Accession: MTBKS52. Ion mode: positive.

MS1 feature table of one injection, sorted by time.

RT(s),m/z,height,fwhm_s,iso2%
917,141.959,3.4e1,4,-
917,648.637,2.4e1,8,-
917,608.609,2.3e1,6,-
917,568.570,2.3e1,4,-
917,512.510,1.9e1,3,-
917,182.191,1.4e1,9,-
917,524.515,3.5e1,4,-
917,526.550,2.3e1,3,-
917,610.637,2.0e1,4,-
917,556.612,1.3e1,3,-
918,100.961,2.7e1,4,-
918,494.803,2.5e1,4,-
918,546.497,1.8e1,5,-
918,664.672,1.5e1,4,-
918,562.537,3.1e1,17,-
918,519.467,8.1e0,4,-
919,110.019,3.5e1,11,-
919,606.591,2.2e1,3,-
919,125.973,1.3e1,2,-
919,663.456,7.1e0,3,-
919,592.567,2.7e1,6,-
919,559.496,1.1e1,4,-
920,715.198,2.2e1,7,-
920,582.591,1.5e1,5,-
920,480.451,1.3e1,4,-
920,513.513,1.1e1,4,-
920,590.558,2.5e1,6,-
920,256.914,2.4e1,5,-
920,660.646,1.8e1,5,-
920,676.670,1.2e1,3,-
920,112.278,1.1e1,4,-
920,100.101,8.2e0,5,-
921,624.632,2.6e1,4,-
921,246.887,1.4e1,6,-
921,102.088,1.1e1,4,-
921,579.552,1.8e1,4,-
921,105.956,1.0e1,5,-
922,630.599,1.7e1,4,-
922,684.632,7.1e0,5,-
922,522.498,2.7e1,6,-
922,636.638,2.0e1,4,-
922,137.961,1.5e1,5,-
923,538.534,4.0e1,10,-
923,244.889,2.3e1,6,-
923,551.540,2.1e1,8,-
923,616.579,1.8e1,4,-
923,111.971,1.1e1,7,-
923,157.083,1.0e1,5,-
923,138.986,2.8e1,4,-
923,453.780,2.7e1,6,-
923,102.129,2.3e1,17,-
923,100.961,1.8e1,11,-
923,158.962,1.8e1,6,-
923,102.093,9.1e0,4,-
924,142.995,2.8e1,4,-
924,207.016,8.1e0,5,-
924,165.990,3.4e1,14,-
924,117.964,1.8e1,7,-
924,629.572,1.3e1,5,-
924,617.581,1.1e1,2,-
925,524.529,3.6e1,4,-
925,582.585,3.3e1,3,-
925,552.552,3.1e1,4,-
925,554.573,2.6e1,5,-
925,927.257,2.5e1,5,-
925,634.628,2.3e1,7,-
925,273.167,1.5e1,3,-
925,600.540,1.5e1,3,-
925,541.550,1.3e1,7,-
925,112.091,1.1e1,4,-
925,180.008,4.6e0,5,-
925,591.569,2.0e1,5,-
926,526.524,2.2e1,6,-
926,167.993,1.7e1,3,-
926,506.474,1.5e1,7,-
926,101.968,1.2e1,3,-
926,621.601,1.2e1,6,-
926,110.963,7.2e0,6,-
926,146.984,3.3e1,4,-
926,624.651,2.5e1,6,-
926,117.957,1.5e1,7,-
926,704.698,1.1e1,3,-
926,247.880,1.0e1,7,-
926,450.392,9.1e0,7,-
926,112.116,8.7e0,4,-
927,660.642,3.1e1,5,-
927,602.562,2.5e1,5,-
927,525.518,2.3e1,2,-
927,539.544,1.4e1,7,-
927,511.499,1.2e1,5,-
927,224.995,1.0e1,3,-
927,640.565,1.0e1,4,-
927,606.598,2.9e1,10,-
927,124.088,1.3e1,5,-
927,285.911,1.3e1,5,-
928,540.553,3.4e1,18,-
928,100.067,6.4e0,6,-
929,286.912,2.1e1,9,-
929,694.704,1.4e1,5,-
929,555.580,1.2e1,7,-
